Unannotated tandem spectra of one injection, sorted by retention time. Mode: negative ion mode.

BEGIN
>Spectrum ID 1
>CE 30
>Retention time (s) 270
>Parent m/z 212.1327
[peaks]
148.1115; 100
146.0959; 49
140.9998; 33
92.0489; 29
136.0421; 23
156.0108; 20
212.1363; 7
134.0265; 5
END

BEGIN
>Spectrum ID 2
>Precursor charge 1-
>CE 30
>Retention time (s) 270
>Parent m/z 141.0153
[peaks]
128.3162; 100
115.5018; 89
71.7042; 89
END

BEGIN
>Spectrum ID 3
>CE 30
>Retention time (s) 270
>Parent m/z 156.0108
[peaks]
156.0109; 100
92.0490; 46
79.9795; 4
78.9716; 2
END

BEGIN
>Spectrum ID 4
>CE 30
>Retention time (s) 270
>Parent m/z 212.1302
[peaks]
148.1115; 100
146.0958; 50
92.0490; 38
141.0000; 32
136.0421; 24
156.0106; 21
134.0268; 6
END

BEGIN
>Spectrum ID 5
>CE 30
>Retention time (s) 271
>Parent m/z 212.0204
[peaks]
148.1115; 100
146.0957; 47
140.9998; 33
92.0489; 29
156.0109; 25
136.0420; 21
134.0268; 6
END

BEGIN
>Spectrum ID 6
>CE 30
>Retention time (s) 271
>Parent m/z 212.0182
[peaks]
148.1115; 100
146.0958; 48
140.9998; 33
92.0490; 29
156.0110; 23
136.0422; 22
END

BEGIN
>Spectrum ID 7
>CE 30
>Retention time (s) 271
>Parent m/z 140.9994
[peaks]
130.2088; 100
123.4084; 98
132.5022; 97
123.2777; 96
118.2558; 89
END

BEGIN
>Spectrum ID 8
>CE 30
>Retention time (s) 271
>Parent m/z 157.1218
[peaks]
157.1218; 100
113.9246; 65
98.9376; 17
93.0519; 10
96.9744; 3
79.9076; 3
END

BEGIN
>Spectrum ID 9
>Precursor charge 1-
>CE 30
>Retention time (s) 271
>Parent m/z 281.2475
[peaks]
281.2475; 100
70.3100; 1
END

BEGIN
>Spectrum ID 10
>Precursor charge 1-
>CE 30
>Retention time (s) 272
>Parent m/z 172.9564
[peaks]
154.9457; 100
172.9564; 20
END

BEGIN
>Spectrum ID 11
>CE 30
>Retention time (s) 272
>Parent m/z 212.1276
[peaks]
148.1115; 100
146.0959; 49
141.0000; 36
92.0489; 34
136.0420; 28
156.0108; 23
134.0267; 6
END

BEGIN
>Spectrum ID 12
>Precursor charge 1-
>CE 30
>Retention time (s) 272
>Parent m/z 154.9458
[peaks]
154.9458; 100
72.9913; 1
78.9589; 1
END

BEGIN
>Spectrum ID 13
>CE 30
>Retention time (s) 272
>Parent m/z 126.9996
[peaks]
87.1068; 100
109.1465; 91
84.0145; 90
116.9083; 85
108.8891; 80
120.9881; 79
75.0063; 78
72.0031; 78
121.8643; 70
113.8391; 68
END

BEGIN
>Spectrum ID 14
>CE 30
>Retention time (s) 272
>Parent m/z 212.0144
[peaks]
148.1115; 100
146.0958; 45
92.0489; 32
140.9999; 30
136.0420; 24
156.0110; 22
197.1702; 6
134.0266; 5
END

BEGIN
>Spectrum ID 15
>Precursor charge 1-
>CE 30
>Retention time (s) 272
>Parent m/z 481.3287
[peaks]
391.2325; 100
203.1235; 56
84.0633; 42
88.9301; 42
END

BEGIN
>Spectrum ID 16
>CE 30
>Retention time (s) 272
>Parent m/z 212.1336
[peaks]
148.1116; 100
146.0959; 52
92.0489; 32
140.9998; 31
136.0422; 26
156.0109; 22
END

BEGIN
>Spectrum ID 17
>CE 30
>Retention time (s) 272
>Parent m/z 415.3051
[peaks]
314.8719; 100
332.8823; 25
378.8650; 24
201.9843; 21
180.9327; 19
380.4617; 18
245.9824; 16
END

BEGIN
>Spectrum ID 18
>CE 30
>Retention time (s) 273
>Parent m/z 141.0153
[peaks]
79.8770; 100
84.9423; 99
87.1158; 98
84.9363; 93
75.0336; 89
81.1115; 89
139.0064; 83
123.0416; 81
97.0506; 81
101.0933; 80
END

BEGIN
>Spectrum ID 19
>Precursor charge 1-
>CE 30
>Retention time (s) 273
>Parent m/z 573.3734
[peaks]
203.1343; 100
493.5368; 87
299.7071; 85
491.1925; 85
387.2359; 82
241.7591; 67
END

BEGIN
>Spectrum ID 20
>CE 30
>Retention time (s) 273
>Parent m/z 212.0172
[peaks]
148.1116; 100
146.0960; 53
92.0490; 35
141.0000; 35
136.0420; 28
156.0108; 24
134.0264; 7
END

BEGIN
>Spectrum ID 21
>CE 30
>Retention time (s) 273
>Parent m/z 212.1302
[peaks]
148.1116; 100
146.0959; 49
92.0489; 37
140.9998; 35
136.0421; 26
156.0110; 20
134.0263; 7
END

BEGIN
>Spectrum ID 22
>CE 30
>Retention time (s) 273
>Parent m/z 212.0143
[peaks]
148.1116; 100
146.0959; 48
141.0000; 31
92.0489; 31
136.0420; 25
156.0109; 23
212.0106; 7
END

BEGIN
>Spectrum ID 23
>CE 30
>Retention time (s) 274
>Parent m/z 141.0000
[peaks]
123.2274; 100
72.6212; 82
115.8883; 78
71.7537; 75
END

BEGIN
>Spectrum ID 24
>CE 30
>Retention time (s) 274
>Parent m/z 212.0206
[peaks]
148.1116; 100
146.0959; 50
140.9999; 33
92.0490; 32
136.0420; 22
156.0110; 20
196.8372; 10
134.0266; 5
END

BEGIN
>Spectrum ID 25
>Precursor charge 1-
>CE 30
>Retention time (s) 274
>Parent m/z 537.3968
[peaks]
281.2477; 100
END

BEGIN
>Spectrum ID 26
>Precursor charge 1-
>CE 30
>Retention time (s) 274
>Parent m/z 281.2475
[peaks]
281.2475; 100
70.3100; 1
END

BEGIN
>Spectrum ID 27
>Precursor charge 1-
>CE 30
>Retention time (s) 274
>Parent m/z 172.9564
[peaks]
154.9457; 100
172.9564; 19
END

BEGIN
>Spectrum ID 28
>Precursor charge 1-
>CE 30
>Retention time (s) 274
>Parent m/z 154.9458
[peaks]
154.9458; 100
72.9916; 2
85.8662; 1
END

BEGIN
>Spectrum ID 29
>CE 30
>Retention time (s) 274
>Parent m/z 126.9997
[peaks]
103.6840; 100
END

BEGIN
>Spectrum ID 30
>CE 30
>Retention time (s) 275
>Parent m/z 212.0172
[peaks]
148.1115; 100
146.0959; 48
141.0000; 40
92.0489; 34
156.0105; 24
136.0420; 23
134.0265; 6
END

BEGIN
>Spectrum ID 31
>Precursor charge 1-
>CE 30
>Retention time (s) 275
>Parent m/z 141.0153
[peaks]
103.1065; 100
103.9327; 86
85.9841; 84
END

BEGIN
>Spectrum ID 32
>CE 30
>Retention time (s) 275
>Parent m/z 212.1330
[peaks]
148.1115; 100
146.0959; 46
140.9998; 33
92.0490; 28
156.0106; 22
136.0421; 22
197.1692; 7
134.0266; 5
END

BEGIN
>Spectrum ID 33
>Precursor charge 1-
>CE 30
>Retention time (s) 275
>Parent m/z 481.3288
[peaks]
391.2348; 100
275.6857; 51
104.7630; 50
307.7941; 48
161.7781; 48
91.0680; 45
110.5578; 44
313.5746; 43
END

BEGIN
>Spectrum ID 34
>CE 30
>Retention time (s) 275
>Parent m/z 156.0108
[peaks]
156.0109; 100
92.0489; 49
79.9795; 4
END

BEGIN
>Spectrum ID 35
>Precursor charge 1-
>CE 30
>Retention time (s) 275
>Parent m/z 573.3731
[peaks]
248.1968; 100
503.5406; 100
149.1607; 92
75.0058; 87
END

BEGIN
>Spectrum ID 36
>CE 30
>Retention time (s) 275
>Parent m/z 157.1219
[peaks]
157.1220; 100
113.9245; 64
98.9374; 16
93.0523; 7
96.9744; 5
75.0071; 5
88.0877; 3
END

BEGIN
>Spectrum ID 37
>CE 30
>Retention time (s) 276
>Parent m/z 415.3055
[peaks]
314.8732; 100
332.8784; 23
282.1556; 12
107.0509; 11
END

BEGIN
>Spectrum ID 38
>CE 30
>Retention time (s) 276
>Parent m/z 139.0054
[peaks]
96.9586; 100
139.0053; 29
131.0143; 4
END

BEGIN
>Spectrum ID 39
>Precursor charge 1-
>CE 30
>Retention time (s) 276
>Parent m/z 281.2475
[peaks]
281.2475; 100
70.3101; 1
END

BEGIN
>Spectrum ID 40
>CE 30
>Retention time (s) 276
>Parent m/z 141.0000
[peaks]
77.8954; 100
92.0310; 97
88.0994; 95
END

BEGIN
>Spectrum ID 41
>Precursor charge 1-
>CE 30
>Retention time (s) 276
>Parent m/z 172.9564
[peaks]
154.9457; 100
172.9564; 21
END

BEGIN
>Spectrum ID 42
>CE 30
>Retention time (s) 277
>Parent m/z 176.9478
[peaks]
156.9414; 100
176.9480; 18
158.9370; 10
94.9790; 9
END

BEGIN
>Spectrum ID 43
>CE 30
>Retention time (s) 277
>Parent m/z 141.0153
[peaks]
82.7316; 100
113.2380; 98
END

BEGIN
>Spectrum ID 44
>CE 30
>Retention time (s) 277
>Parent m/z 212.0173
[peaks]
148.1116; 100
146.0959; 47
140.9998; 32
92.0489; 29
136.0420; 22
156.0107; 20
134.0268; 4
END

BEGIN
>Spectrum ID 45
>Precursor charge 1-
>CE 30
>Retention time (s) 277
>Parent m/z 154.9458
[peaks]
154.9458; 100
72.9913; 2
74.8754; 1
115.9016; 1
END

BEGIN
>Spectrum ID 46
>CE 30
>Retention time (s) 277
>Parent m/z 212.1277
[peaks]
148.1115; 100
146.0959; 45
140.9999; 33
92.0490; 30
156.0108; 21
136.0422; 19
134.0264; 5
END

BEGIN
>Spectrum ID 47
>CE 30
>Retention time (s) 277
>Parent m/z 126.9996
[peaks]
95.8012; 100
77.3754; 91
END

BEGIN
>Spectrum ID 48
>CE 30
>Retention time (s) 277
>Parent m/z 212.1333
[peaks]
148.1115; 100
146.0959; 47
140.9999; 33
92.0490; 29
136.0420; 23
156.0109; 21
134.0264; 6
END

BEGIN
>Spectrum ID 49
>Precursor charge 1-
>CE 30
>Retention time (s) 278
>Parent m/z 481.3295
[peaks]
201.2905; 100
391.2380; 77
182.8398; 70
106.1167; 67
177.5575; 64
END

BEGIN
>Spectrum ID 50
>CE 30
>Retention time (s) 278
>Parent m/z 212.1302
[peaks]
148.1116; 100
146.0958; 52
140.9998; 37
92.0490; 34
136.0422; 22
156.0109; 22
134.0264; 5
END

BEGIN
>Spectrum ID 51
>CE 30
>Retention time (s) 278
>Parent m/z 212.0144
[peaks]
148.1116; 100
146.0959; 44
92.0489; 35
140.9998; 30
156.0109; 22
136.0421; 20
134.0260; 5
END

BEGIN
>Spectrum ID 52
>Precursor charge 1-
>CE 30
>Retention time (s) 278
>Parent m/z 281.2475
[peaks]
281.2475; 100
70.3101; 1
END

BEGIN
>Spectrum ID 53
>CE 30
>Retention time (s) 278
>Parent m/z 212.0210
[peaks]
148.1116; 100
146.0959; 44
140.9998; 34
92.0490; 28
136.0421; 23
156.0110; 20
END

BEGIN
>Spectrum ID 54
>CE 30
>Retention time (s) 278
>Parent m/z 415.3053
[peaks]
314.8718; 100
203.1240; 19
378.8629; 19
175.3730; 13
END

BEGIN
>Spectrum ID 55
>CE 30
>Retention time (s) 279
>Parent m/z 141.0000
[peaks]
111.3229; 100
87.5743; 88
END

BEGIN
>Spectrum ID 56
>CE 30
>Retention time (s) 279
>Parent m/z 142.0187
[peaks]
142.0399; 100
END

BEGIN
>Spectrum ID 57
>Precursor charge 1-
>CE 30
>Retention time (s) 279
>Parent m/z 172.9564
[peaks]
154.9458; 100
172.9564; 21
END

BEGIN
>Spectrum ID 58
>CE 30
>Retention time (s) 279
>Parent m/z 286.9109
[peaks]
232.9235; 100
214.9121; 6
END

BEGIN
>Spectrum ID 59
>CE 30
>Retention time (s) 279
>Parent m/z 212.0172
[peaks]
148.1116; 100
146.0959; 44
140.9998; 33
92.0490; 32
136.0421; 23
156.0109; 21
212.0134; 8
134.0264; 5
END

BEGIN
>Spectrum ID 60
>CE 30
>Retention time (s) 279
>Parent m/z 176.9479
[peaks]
156.9415; 100
176.9480; 16
94.9790; 9
158.9376; 9
END

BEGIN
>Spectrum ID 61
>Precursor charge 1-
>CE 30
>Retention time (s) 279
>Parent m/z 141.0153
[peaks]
133.9923; 100
133.9802; 83
99.8304; 71
END

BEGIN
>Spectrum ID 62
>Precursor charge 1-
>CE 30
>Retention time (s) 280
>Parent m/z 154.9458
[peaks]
154.9457; 100
72.9913; 5
86.0891; 1
127.9025; 1
END

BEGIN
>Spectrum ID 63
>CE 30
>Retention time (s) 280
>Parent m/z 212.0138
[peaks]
148.1116; 100
146.0959; 50
140.9999; 32
92.0490; 30
136.0421; 24
156.0109; 22
END

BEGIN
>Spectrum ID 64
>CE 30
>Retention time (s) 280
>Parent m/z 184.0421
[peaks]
184.0420; 100
166.0316; 9
76.9683; 5
94.9788; 4
121.9497; 2
100.1161; 2
END

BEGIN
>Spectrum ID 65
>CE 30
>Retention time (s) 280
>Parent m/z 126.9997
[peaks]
102.0145; 100
84.8526; 100
108.6971; 93
END

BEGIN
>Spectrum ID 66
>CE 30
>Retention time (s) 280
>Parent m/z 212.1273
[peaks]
148.1115; 100
146.0959; 52
140.9998; 38
92.0490; 34
156.0108; 28
136.0422; 27
END

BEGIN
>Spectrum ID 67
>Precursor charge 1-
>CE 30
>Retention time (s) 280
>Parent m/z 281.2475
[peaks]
281.2476; 100
70.3101; 1
END

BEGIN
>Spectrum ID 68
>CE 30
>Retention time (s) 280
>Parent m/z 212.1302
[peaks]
148.1115; 100
146.0959; 49
140.9998; 37
92.0489; 31
156.0108; 27
136.0421; 25
134.0267; 7
212.1328; 6
END

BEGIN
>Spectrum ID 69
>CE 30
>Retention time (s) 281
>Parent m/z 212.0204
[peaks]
148.1116; 100
146.0959; 46
141.0000; 29
92.0490; 27
136.0421; 23
156.0110; 22
134.0265; 5
END

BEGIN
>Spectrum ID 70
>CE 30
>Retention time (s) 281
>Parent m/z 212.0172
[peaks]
148.1116; 100
146.0958; 48
141.0000; 34
92.0489; 29
136.0422; 25
156.0111; 23
134.0266; 7
END

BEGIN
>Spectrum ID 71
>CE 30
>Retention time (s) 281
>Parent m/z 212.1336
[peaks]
148.1116; 100
146.0959; 52
140.9999; 40
92.0490; 32
136.0421; 25
156.0108; 23
212.1352; 8
134.0264; 7
END

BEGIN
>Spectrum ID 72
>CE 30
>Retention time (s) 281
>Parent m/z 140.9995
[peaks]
80.4618; 100
95.2658; 96
101.7923; 94
89.9101; 93
112.9862; 81
END

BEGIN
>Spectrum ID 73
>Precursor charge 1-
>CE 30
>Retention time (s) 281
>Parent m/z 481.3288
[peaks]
391.2325; 100
155.8712; 63
102.1048; 58
292.7889; 58
199.0040; 57
END

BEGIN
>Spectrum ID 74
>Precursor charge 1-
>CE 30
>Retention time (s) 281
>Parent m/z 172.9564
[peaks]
154.9458; 100
172.9564; 21
END

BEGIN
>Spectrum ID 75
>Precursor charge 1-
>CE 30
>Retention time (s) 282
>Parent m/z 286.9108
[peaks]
232.9235; 100
214.9128; 8
END

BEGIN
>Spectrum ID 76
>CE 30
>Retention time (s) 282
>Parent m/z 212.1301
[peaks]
148.1115; 100
146.0960; 45
92.0489; 36
140.9999; 34
136.0420; 25
156.0109; 23
212.1339; 8
134.0265; 6
END

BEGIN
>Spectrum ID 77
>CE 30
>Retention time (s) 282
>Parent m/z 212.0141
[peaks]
148.1116; 100
146.0958; 49
140.9999; 33
92.0490; 30
136.0419; 23
156.0112; 19
134.0267; 5
END

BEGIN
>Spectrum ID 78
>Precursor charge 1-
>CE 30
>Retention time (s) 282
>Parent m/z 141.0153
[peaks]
104.0827; 100
96.4732; 78
136.5154; 72
END

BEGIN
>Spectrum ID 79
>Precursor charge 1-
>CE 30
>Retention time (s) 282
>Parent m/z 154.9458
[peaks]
154.9458; 100
72.9915; 2
126.4651; 1
107.9183; 1
END

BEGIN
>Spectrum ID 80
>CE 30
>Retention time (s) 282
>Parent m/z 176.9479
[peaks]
156.9415; 100
176.9484; 18
158.9375; 10
94.9790; 9
END

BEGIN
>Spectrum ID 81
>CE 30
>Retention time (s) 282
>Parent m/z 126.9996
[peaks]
105.0381; 100
END

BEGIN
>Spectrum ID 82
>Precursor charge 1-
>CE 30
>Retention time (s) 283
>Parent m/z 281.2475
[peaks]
281.2473; 100
281.3412; 1
281.1728; 1
END

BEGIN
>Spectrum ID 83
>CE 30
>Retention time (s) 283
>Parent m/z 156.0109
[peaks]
156.0109; 100
92.0489; 46
79.9797; 2
END

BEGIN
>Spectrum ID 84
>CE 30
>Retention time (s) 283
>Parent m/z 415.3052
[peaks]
314.8726; 100
378.8640; 30
332.8835; 29
203.1179; 24
158.0926; 18
END

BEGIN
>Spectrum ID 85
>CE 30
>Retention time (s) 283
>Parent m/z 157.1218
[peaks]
157.1218; 100
113.9245; 60
98.9378; 14
93.0526; 12
75.0072; 6
96.9746; 4
76.1001; 3
END

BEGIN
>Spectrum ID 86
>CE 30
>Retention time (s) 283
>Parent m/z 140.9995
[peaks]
91.6411; 100
111.4529; 81
75.7629; 75
75.7463; 73
79.5398; 72
78.3863; 70
76.8200; 69
92.3123; 67
85.5866; 65
END

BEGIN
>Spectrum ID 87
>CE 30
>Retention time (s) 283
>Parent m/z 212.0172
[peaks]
148.1116; 100
146.0959; 48
141.0000; 32
92.0490; 32
156.0107; 26
136.0419; 22
END

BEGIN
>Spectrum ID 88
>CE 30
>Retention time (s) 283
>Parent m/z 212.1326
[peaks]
148.1115; 100
146.0959; 50
92.0490; 34
140.9999; 33
136.0421; 25
156.0109; 24
134.0268; 5
END

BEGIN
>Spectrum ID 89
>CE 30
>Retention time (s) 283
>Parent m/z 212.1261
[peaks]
148.1115; 100
146.0959; 46
141.0000; 32
92.0490; 26
136.0421; 23
156.0107; 19
134.0269; 5
END

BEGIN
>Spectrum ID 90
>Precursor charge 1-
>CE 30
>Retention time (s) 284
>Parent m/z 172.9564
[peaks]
154.9457; 100
172.9563; 21
END

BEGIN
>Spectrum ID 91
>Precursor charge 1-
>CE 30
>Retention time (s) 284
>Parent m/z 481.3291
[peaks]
391.2325; 100
226.0853; 68
285.9491; 65
223.8277; 63
END

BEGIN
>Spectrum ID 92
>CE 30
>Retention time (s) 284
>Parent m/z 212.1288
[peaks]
148.1115; 100
146.0959; 46
140.9998; 31
92.0489; 31
136.0421; 25
156.0108; 20
134.0263; 6
END

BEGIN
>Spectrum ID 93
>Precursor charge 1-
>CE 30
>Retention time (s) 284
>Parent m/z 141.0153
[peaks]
98.2056; 100
70.9062; 93
111.8459; 86
END

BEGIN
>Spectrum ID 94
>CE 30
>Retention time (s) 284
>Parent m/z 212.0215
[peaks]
148.1115; 100
146.0959; 47
140.9999; 30
92.0489; 30
136.0420; 22
156.0108; 17
END

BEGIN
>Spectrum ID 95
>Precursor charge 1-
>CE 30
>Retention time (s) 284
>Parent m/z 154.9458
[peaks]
154.9458; 100
72.9915; 2
77.9988; 1
END

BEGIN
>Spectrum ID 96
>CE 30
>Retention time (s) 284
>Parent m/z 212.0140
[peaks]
148.1116; 100
146.0959; 51
141.0000; 31
92.0490; 30
156.0110; 27
136.0421; 22
134.0266; 5
END

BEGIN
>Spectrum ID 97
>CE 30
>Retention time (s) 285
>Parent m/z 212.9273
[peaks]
149.1150; 100
147.0993; 52
142.0035; 20
93.0521; 19
141.0001; 16
92.0490; 14
157.0146; 14
136.0421; 13
156.0108; 11
137.0453; 8
END

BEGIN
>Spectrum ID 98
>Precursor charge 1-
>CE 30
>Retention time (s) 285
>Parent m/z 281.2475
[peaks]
281.2475; 100
70.3100; 1
END

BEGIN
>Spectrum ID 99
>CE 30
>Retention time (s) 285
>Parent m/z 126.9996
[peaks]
73.2658; 100
88.9352; 97
END

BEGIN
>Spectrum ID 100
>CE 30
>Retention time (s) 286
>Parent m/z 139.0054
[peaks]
96.9585; 100
139.0054; 34
END

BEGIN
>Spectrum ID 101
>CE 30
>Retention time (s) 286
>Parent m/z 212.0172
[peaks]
148.1116; 100
146.0958; 53
140.9999; 37
92.0490; 35
156.0107; 25
136.0422; 23
212.0133; 7
134.0267; 7
END

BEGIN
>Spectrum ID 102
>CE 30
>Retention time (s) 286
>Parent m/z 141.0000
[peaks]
90.3977; 100
END

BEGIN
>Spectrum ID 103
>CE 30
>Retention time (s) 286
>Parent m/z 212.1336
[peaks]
148.1116; 100
146.0959; 47
141.0000; 33
92.0490; 31
136.0421; 27
156.0108; 19
134.0263; 6
END

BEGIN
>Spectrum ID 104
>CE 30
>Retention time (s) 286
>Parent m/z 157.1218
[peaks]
157.1218; 100
113.9246; 69
98.9377; 16
75.0072; 5
93.0523; 5
113.0956; 4
96.9747; 3
101.9355; 3
88.0512; 3
END

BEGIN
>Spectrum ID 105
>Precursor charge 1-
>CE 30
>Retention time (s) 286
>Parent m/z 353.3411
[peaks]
353.3410; 100
88.3327; 1
END

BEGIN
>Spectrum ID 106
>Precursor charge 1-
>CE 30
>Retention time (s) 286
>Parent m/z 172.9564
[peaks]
154.9458; 100
172.9564; 22
END

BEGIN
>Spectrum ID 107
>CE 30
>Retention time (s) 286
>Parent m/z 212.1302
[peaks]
148.1116; 100
146.0959; 48
140.9998; 32
92.0489; 31
156.0109; 23
136.0420; 22
END

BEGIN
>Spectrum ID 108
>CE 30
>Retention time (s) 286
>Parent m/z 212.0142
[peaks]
148.1115; 100
146.0959; 51
140.9998; 35
92.0490; 35
136.0422; 25
156.0105; 22
134.0262; 7
END

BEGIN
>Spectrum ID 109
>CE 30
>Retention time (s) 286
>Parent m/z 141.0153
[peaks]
89.1204; 100
127.9927; 98
71.8164; 96
END

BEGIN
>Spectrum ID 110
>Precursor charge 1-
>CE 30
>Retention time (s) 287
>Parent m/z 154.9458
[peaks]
154.9458; 100
72.9916; 2
END

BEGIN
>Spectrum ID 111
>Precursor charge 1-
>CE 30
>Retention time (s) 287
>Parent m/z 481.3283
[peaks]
467.0703; 100
80.8686; 90
121.0807; 87
80.8993; 80
90.9055; 78
END

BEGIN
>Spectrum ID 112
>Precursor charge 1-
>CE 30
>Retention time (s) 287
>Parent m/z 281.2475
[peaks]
281.2475; 100
70.3101; 1
END

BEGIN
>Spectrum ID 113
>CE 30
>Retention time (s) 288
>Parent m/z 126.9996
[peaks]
74.0726; 100
91.6703; 98
107.7660; 88
83.5438; 81
88.8796; 81
END

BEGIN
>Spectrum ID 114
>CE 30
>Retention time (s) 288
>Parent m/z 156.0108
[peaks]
156.0109; 100
92.0489; 52
79.9796; 4
END

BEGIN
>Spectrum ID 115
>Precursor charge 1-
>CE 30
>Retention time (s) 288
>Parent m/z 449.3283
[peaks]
353.3402; 100
END

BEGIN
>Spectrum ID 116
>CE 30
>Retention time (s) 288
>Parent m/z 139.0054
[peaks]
96.9585; 100
139.0060; 30
113.0809; 6
END

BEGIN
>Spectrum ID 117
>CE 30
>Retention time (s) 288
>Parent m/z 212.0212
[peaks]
148.1115; 100
146.0959; 51
140.9998; 34
92.0488; 31
136.0422; 23
156.0109; 22
212.0248; 11
134.0265; 6
END

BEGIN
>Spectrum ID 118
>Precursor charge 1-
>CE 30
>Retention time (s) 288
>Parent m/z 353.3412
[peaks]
353.3411; 100
88.3328; 1
END

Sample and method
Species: Homo sapiens
Acquired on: Thermo Q Exactive Plus Orbitrap
Study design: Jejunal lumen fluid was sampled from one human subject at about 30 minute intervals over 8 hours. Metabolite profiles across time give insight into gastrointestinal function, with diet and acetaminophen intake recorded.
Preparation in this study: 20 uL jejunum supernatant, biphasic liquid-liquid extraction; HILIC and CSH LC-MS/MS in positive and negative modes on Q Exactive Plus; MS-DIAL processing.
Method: CSH, negative mode
Material: jejunum lumen supernatant
Time: time point 8
Run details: factor: Time point 8
Title: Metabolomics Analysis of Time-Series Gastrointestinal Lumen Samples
